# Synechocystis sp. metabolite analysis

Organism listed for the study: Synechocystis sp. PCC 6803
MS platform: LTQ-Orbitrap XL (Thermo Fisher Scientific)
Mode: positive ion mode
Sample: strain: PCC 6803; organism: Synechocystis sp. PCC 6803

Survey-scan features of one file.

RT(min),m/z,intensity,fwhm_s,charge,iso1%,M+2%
10.73,283.1263,8.9e4,23,-,-,-
10.73,1661.4350,3.9e4,14,-,-,-
10.73,422.1953,3.8e4,15,-,-,-
10.76,1492.0646,3.8e4,19,-,-,-
10.80,618.2633,1.4e5,19,1,24,-
10.80,311.1712,9.6e4,20,1,20,-
10.80,1133.7416,6.6e4,20,1,32,-
10.80,1008.4499,6.3e4,22,1,45,-
10.80,659.2504,4.5e4,21,-,-,-
10.80,1288.6745,4.4e4,68,-,-,-
10.80,1253.5309,4.2e4,13,1,72,37
10.80,223.1077,4.0e4,18,-,-,-
10.80,1219.8107,3.6e4,41,-,-,-
10.84,1146.7539,2.3e5,20,1,63,24
10.84,242.1386,1.8e5,30,-,-,-
10.84,260.1492,9.5e4,30,-,-,-
10.84,342.0244,6.0e4,16,-,-,-
10.84,375.1525,4.2e4,16,-,-,-
10.84,262.0676,3.3e4,16,-,-,-
10.88,272.1239,8.2e4,16,-,-,-
10.88,411.7043,4.0e4,68,-,-,-
10.88,260.0798,3.8e4,12,-,-,-
10.96,284.1125,1.6e5,12,-,-,-
10.96,284.0862,1.4e5,20,-,-,-
10.96,152.0522,1.2e5,9,-,-,-
10.96,827.3281,7.9e4,9,-,-,-
10.96,1309.0583,3.7e4,15,1,64,-
10.96,362.9984,3.3e4,15,-,-,-
10.96,811.3890,3.3e4,35,-,-,-
10.96,235.1915,3.3e4,18,-,-,-
10.99,892.3725,2.6e5,17,1,43,16
10.99,202.1801,2.2e5,20,1,9,-
10.99,641.2177,1.6e5,17,1,23,-
10.99,1093.5066,1.4e5,12,2,111,-
10.99,281.1132,1.2e5,17,1,11,-
10.99,393.1438,1.1e5,52,-,-,-
10.99,1142.5893,8.8e4,15,1,72,-
10.99,221.0920,6.2e4,12,-,-,-
10.99,262.1186,6.1e4,17,-,-,-
10.99,152.0595,5.7e4,12,-,-,-
